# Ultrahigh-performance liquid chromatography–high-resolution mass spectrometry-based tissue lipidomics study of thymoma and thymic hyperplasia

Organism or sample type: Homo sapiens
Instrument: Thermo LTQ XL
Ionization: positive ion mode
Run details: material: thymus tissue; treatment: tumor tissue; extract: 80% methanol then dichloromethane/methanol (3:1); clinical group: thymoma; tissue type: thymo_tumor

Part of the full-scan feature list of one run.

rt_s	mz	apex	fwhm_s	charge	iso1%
7	132.102	1.1e5	4	-	-
8	125.986	6.8e4	10	-	-
12	118.086	1.3e5	7	-	-
13	125.986	5.9e4	12	-	-
14	171.149	8.3e4	14	-	-
18	186.044	1.3e5	10	-	-
19	384.336	1.6e4	5	-	-
20	138.055	1.2e5	15	-	-
23	384.360	1.7e4	19	-	-
25	386.354	4.5e4	13	-	-
25	767.688	3.9e4	4	1	53
25	384.356	3.8e4	12	-	-
25	339.345	2.2e4	11	-	-
25	675.676	1.8e4	6	-	-
25	356.352	1.7e4	5	-	-
25	356.317	1.6e4	5	-	-
26	382.332	2.7e4	13	-	-
26	384.337	1.7e4	9	-	-
26	116.070	9.5e4	4	-	-
26	1014.544	5.6e4	5	-	-
26	1014.942	3.8e4	4	-	-
27	547.105	2.9e4	4	-	-
27	1185.113	1.6e4	5	-	-
28	218.139	1.7e5	4	-	-
28	258.110	6.9e4	3	-	-
28	198.173	6.3e4	7	-	-
28	129.066	3.9e4	4	-	-
28	344.227	3.1e4	6	-	-
28	388.253	2.7e4	4	-	-
29	146.118	1.2e5	4	-	-
29	148.079	4.4e4	13	-	-
29	154.072	4.1e4	8	-	-
29	349.183	4.0e4	3	-	-
29	284.099	3.3e4	9	-	-
29	393.208	2.3e4	3	-	-
29	121.974	1.9e4	4	-	-
30	104.112	1.6e5	6	-	-
30	191.040	1.4e5	6	-	-
30	104.102	1.3e5	7	-	-
30	104.113	1.1e5	5	-	-
30	453.208	1.0e5	6	-	-
30	200.045	6.1e4	13	-	-
30	104.114	6.0e4	8	-	-
30	104.097	5.7e4	5	-	-
30	305.157	5.5e4	3	-	-
30	104.118	4.2e4	8	-	-
30	232.897	3.8e4	6	-	-
30	245.181	3.7e4	3	-	-
30	541.259	3.6e4	6	-	-
30	104.124	3.3e4	7	-	-
30	104.153	3.2e4	7	-	-
30	104.128	3.2e4	6	-	-
30	300.202	3.1e4	6	-	-
30	104.089	3.1e4	7	-	-
30	104.127	2.7e4	6	-	-
30	160.133	2.6e4	5	-	-
30	104.060	2.5e4	5	-	-
30	104.230	2.4e4	5	-	-
30	104.130	2.4e4	6	-	-
30	104.146	2.3e4	7	-	-
30	338.334	2.2e4	13	-	-
30	104.141	2.0e4	4	-	-
30	338.330	2.0e4	8	-	-
30	170.854	1.9e4	4	-	-
31	136.048	7.0e4	5	-	-
31	497.239	5.1e4	3	-	-
31	242.925	3.8e4	4	-	-
31	180.883	3.3e4	9	-	-
31	261.130	3.1e4	4	-	-
31	280.947	2.8e4	6	-	-
31	189.988	2.7e4	5	-	-
31	303.912	2.4e4	8	-	-
31	264.973	2.1e4	5	-	-
31	257.116	1.7e4	6	-	-
32	184.095	1.6e5	4	-	-
32	409.182	1.6e5	6	-	-
32	248.871	6.2e4	3	-	-
32	453.215	5.6e4	6	-	-
32	497.234	5.3e4	7	-	-
32	196.984	3.9e4	5	-	-
32	245.954	3.7e4	8	-	-
32	212.957	3.5e4	4	-	-
32	233.079	3.2e4	6	-	-
32	164.909	3.1e4	5	-	-
32	265.958	3.0e4	6	-	-
32	966.400	3.0e4	16	-	-
32	302.926	2.3e4	6	-	-
32	181.962	2.0e4	9	-	-
32	147.074	1.9e4	9	-	-
33	283.742	1.0e5	17	-	-
33	201.934	1.0e5	5	-	-
33	192.024	8.7e4	9	-	-
33	105.103	6.6e4	9	-	-
33	264.845	6.5e4	4	-	-
33	242.080	5.7e4	4	-	-
33	235.181	5.7e4	7	-	-
33	120.080	5.2e4	4	-	-
33	262.238	5.1e4	8	-	-
33	274.873	5.0e4	7	-	-
33	192.040	4.7e4	3	-	-
33	105.042	4.0e4	8	-	-
33	229.980	3.4e4	7	-	-
33	192.015	3.4e4	6	-	-
33	229.154	3.1e4	10	-	-
33	226.024	2.9e4	6	-	-
33	209.996	2.8e4	4	-	-
33	618.498	2.6e4	20	-	-
33	290.848	2.4e4	6	-	-
33	296.066	2.3e4	5	-	-
33	315.562	2.1e4	10	-	-
33	116.891	1.8e4	5	-	-
33	210.050	1.8e4	6	-	-
33	183.085	1.8e4	7	-	-
33	313.168	1.7e4	4	-	-
33	792.695	1.5e4	7	-	-
34	218.212	1.7e5	6	-	-
34	174.938	1.4e5	7	-	-
34	275.212	8.8e4	9	-	-
34	222.988	7.9e4	6	-	-
34	205.097	7.3e4	9	-	-
34	258.899	6.2e4	6	-	-
34	162.109	4.9e4	8	-	-
34	273.494	3.7e4	7	-	-
34	429.516	3.6e4	8	-	-
34	800.164	3.1e4	3	-	-
34	538.193	2.9e4	4	-	-
34	342.861	2.5e4	8	-	-
34	247.246	2.3e4	7	-	-
34	254.816	1.9e4	4	-	-
34	331.205	1.7e4	5	-	-
34	223.972	1.1e5	8	-	-
34	166.951	1.0e5	6	-	-
34	198.176	8.7e4	13	-	-
34	206.886	8.6e4	6	-	-
34	124.922	8.5e4	6	-	-
34	542.213	6.9e4	3	-	-
34	200.043	5.8e4	6	-	-
34	258.901	5.0e4	9	-	-
34	274.875	5.0e4	6	-	-
34	281.931	3.2e4	7	-	-
34	180.004	3.1e4	9	-	-
34	218.140	2.4e4	6	-	-
34	229.981	2.4e4	6	-	-
34	198.095	1.8e4	14	-	-
35	570.245	9.0e4	5	1	26
35	409.161	8.7e4	6	-	-
35	811.321	7.8e4	5	-	-
35	384.308	6.7e4	7	-	-
35	192.910	3.3e4	7	-	-
35	566.224	3.1e4	6	-	-
35	287.244	2.0e4	13	-	-
35	773.491	1.6e4	5	-	-
36	133.060	1.6e5	13	-	-
36	387.180	1.4e5	6	1	18
36	312.230	1.1e5	6	-	-
36	398.240	8.5e4	8	1	25
36	104.071	6.1e4	12	-	-
36	102.055	3.7e4	10	-	-
36	682.427	2.4e4	4	-	-
37	789.466	1.7e5	6	1	53
37	710.458	7.6e4	7	1	34
37	828.417	7.6e4	7	1	51
37	318.292	6.1e4	8	-	-
37	274.248	5.3e4	8	-	-
37	318.310	4.8e4	8	-	-
37	425.125	4.2e4	9	-	-
37	432.225	3.7e4	8	-	-
37	530.273	3.3e4	9	-	-
37	113.293	2.3e4	7	-	-
37	715.531	2.2e4	3	-	-
37	198.256	1.9e4	13	-	-
37	228.196	1.8e4	7	-	-
38	770.459	9.9e4	6	1	47
38	391.352	7.2e4	7	-	-
38	828.432	5.8e4	5	1	76
38	200.047	5.6e4	5	-	-
38	546.304	3.9e4	8	-	-
38	433.249	3.3e4	9	-	-
38	444.307	3.2e4	6	-	-
38	742.426	2.7e4	6	-	-
38	671.505	2.7e4	7	-	-
38	487.337	2.6e4	6	-	-
38	406.351	2.2e4	9	-	-
38	241.602	1.9e4	8	-	-
38	570.254	1.9e4	9	-	-
38	731.506	1.8e4	3	-	-
39	649.525	1.7e5	5	1	38
39	198.172	8.7e4	10	-	-
39	453.155	6.4e4	9	-	-
39	498.257	5.4e4	11	-	-
39	644.450	4.6e4	6	1	50
39	429.512	4.0e4	7	-	-
39	453.196	3.9e4	9	-	-
39	453.137	3.5e4	6	-	-
39	213.075	3.3e4	16	-	-
39	660.446	3.0e4	6	-	-
39	562.263	2.9e4	5	-	-
39	275.263	2.5e4	6	-	-
39	501.353	2.4e4	9	-	-
39	846.442	2.2e4	4	-	-
39	489.113	1.9e4	25	-	-
39	283.548	1.7e4	15	-	-
40	286.311	9.6e4	7	-	-
40	304.300	6.0e4	12	-	-
40	275.270	4.7e4	6	-	-
40	726.432	3.2e4	3	-	-
40	453.143	2.9e4	9	-	-
40	605.498	2.6e4	6	-	-
40	316.285	1.0e5	6	1	19
40	397.269	6.8e4	4	-	-
40	186.222	6.6e4	5	-	-
40	435.225	4.6e4	6	-	-
40	274.306	4.5e4	7	-	-
40	200.041	4.4e4	4	-	-
40	274.241	4.1e4	9	-	-
40	244.264	2.7e4	8	-	-
41	274.286	1.4e5	10	1	19
41	290.269	1.1e5	8	-	-
41	540.305	5.4e4	8	1	29
41	275.285	5.2e4	9	-	-
41	256.264	3.2e4	8	-	-
41	389.230	2.3e4	4	-	-
41	384.312	2.2e4	7	-	-
41	471.132	1.9e4	4	-	-
41	836.505	1.8e4	8	-	-
42	288.290	1.3e5	8	1	14
42	246.153	1.0e5	6	-	-
42	370.295	4.3e4	8	-	-
42	460.268	3.2e4	7	-	-
42	376.257	2.6e4	12	-	-
42	241.032	2.5e4	37	-	-
42	750.434	2.0e4	5	-	-
42	396.310	1.7e4	6	-	-
42	639.342	1.7e4	9	-	-
42	264.066	1.7e4	19	-	-
43	390.357	1.1e5	6	1	17
43	384.287	4.1e4	4	-	-
43	329.230	3.1e4	5	-	-
43	285.204	2.5e4	5	-	-
43	685.391	2.4e4	5	-	-
43	428.312	2.2e4	4	-	-
43	659.257	1.8e4	5	-	-
43	341.243	1.6e4	4	-	-
44	638.328	9.9e4	8	1	42
44	263.222	5.9e4	7	-	-
44	435.155	3.5e4	5	-	-
44	189.134	3.2e4	9	-	-
44	314.342	3.1e4	5	-	-
44	320.256	2.9e4	10	-	-
44	440.336	2.4e4	7	-	-
44	307.248	2.2e4	7	-	-
44	614.328	2.1e4	9	-	-
44	748.415	1.8e4	8	-	-
44	238.144	1.8e4	7	-	-
44	294.243	1.8e4	6	-	-
45	274.185	4.6e4	8	-	-
45	641.363	3.5e4	5	1	35
45	189.160	3.3e4	13	-	-
45	318.240	1.9e4	8	-	-
45	603.291	1.6e4	5	-	-
45	621.300	1.6e4	7	-	-
45	397.200	1.6e4	8	-	-
46	597.338	9.9e4	7	1	26
46	576.409	6.1e4	6	1	38
46	316.321	5.2e4	7	-	-
46	130.086	3.4e4	29	-	-
46	449.286	3.3e4	5	-	-
46	620.435	3.3e4	7	-	-
46	258.280	3.2e4	7	-	-
46	506.253	2.5e4	5	-	-
46	109.076	2.3e4	18	-	-
46	332.331	2.1e4	12	-	-
46	493.312	2.0e4	4	-	-
46	831.486	1.6e4	6	-	-
47	368.425	1.5e5	5	1	23
47	448.340	7.4e4	6	-	-
47	214.253	5.8e4	5	-	-
47	722.503	4.5e4	5	1	38
47	407.337	3.6e4	6	-	-
47	699.406	3.5e4	5	-	-
47	655.379	3.4e4	6	-	-
47	743.432	3.1e4	4	1	30
47	766.529	2.9e4	4	1	42
47	787.458	2.2e4	5	-	-
47	364.261	2.2e4	10	-	-
47	810.554	1.9e4	4	-	-
48	284.295	5.7e4	8	-	-
48	468.307	4.7e4	7	-	-
48	640.344	4.6e4	5	1	33
48	405.260	4.4e4	6	-	-
48	198.172	4.3e4	4	-	-
48	354.336	4.1e4	5	-	-
48	530.137	2.6e4	5	-	-
48	449.291	1.8e4	6	-	-
48	526.312	1.7e4	8	-	-
48	361.234	1.7e4	4	-	-
48	398.326	1.3e5	7	1	18
48	634.451	6.6e4	6	1	28
48	418.388	6.5e4	6	1	20
48	678.477	4.6e4	7	1	50
48	611.354	4.4e4	5	1	29
48	530.144	4.3e4	4	-	-
48	567.327	3.9e4	5	-	-
48	568.338	3.6e4	6	-	-
48	409.353	2.6e4	7	-	-
48	582.293	2.3e4	6	-	-
48	374.316	1.9e4	4	-	-
48	530.122	1.7e4	4	-	-
48	562.318	1.6e4	4	-	-
49	318.316	1.3e5	5	1	15
49	291.253	1.2e5	5	-	-
49	546.398	7.4e4	6	1	32
49	590.425	7.3e4	6	1	35
49	284.332	4.0e4	4	-	-
49	530.183	3.6e4	4	-	-
49	548.406	2.9e4	5	-	-
49	313.235	2.9e4	5	-	-
49	160.181	2.2e4	18	-	-
49	247.227	2.1e4	5	-	-
49	285.183	2.0e4	6	-	-
49	429.511	2.0e4	7	-	-
49	324.289	1.6e4	11	-	-
50	478.292	1.3e5	6	1	23
50	342.373	8.5e4	5	1	20
50	264.254	6.6e4	5	-	-
50	298.347	6.5e4	5	1	22
50	530.286	6.0e4	5	1	28
50	542.320	4.0e4	7	-	-
50	776.570	2.6e4	4	-	-
50	570.354	2.5e4	7	-	-
50	479.274	1.8e4	4	-	-
50	709.449	1.7e4	4	-	-
50	573.302	1.5e4	5	-	-
51	548.300	1.7e5	5	1	24
51	502.373	6.8e4	5	1	25
51	495.426	5.9e4	8	1	43
51	482.323	5.7e4	7	1	22
51	524.296	4.6e4	7	1	29
51	316.309	4.3e4	4	2	25
51	468.367	3.8e4	5	-	-
51	732.544	2.8e4	7	1	41
51	523.302	2.6e4	5	-	-
51	665.423	2.4e4	5	-	-
51	414.320	2.0e4	12	-	-
51	634.372	1.9e4	4	-	-
51	528.308	1.8e4	7	-	-
51	342.336	1.6e4	5	-	-
51	511.301	1.6e4	9	-	-
51	683.627	1.6e4	4	-	-
51	642.350	1.6e4	5	-	-
52	341.352	8.3e4	5	-	-
52	644.493	6.9e4	6	-	-
52	502.315	5.6e4	5	1	35
52	444.403	4.1e4	6	-	-
52	688.518	3.8e4	6	1	34
52	450.356	3.4e4	7	-	-
52	458.346	3.3e4	5	-	-
52	523.244	3.3e4	4	-	-
52	616.343	2.4e4	5	-	-
52	621.396	2.4e4	5	-	-
52	569.228	2.2e4	4	-	-
52	200.037	2.2e4	7	-	-
52	688.531	1.7e4	4	-	-
52	508.339	1.7e4	4	-	-
52	482.368	1.6e4	4	-	-
52	384.337	1.5e4	11	-	-
53	302.215	9.8e4	5	-	-
53	556.441	8.9e4	6	1	26
53	600.467	8.1e4	5	1	31
53	625.622	3.0e4	5	1	47
53	352.230	2.3e4	7	-	-
53	674.461	2.2e4	6	-	-
53	577.370	2.2e4	9	-	-
53	350.316	2.0e4	5	-	-
53	392.292	2.0e4	6	-	-
53	702.534	1.7e4	6	-	-
54	512.415	1.2e5	6	1	26
54	336.326	3.5e4	7	-	-
54	478.325	2.8e4	5	-	-
54	524.337	2.7e4	4	-	-
54	113.084	2.4e4	13	-	-
54	533.343	2.3e4	7	-	-
54	462.296	1.7e4	7	-	-
54	480.156	1.6e4	4	-	-
55	468.389	1.4e5	6	1	16
55	452.373	1.0e5	6	1	30
55	352.307	9.8e4	6	1	10
55	572.369	6.3e4	6	1	31
55	326.305	3.5e4	7	-	-
55	530.322	3.3e4	6	-	-
55	390.276	2.6e4	4	-	-
55	103.111	2.0e4	12	-	-
55	607.417	1.9e4	4	-	-
55	753.446	1.8e4	6	-	-
55	1015.670	1.6e4	4	-	-
56	991.671	1.5e5	4	1	51
56	352.321	1.4e5	7	1	15
56	560.310	1.1e5	4	1	31
56	424.363	1.1e5	6	1	22
56	1017.687	7.2e4	5	1	46
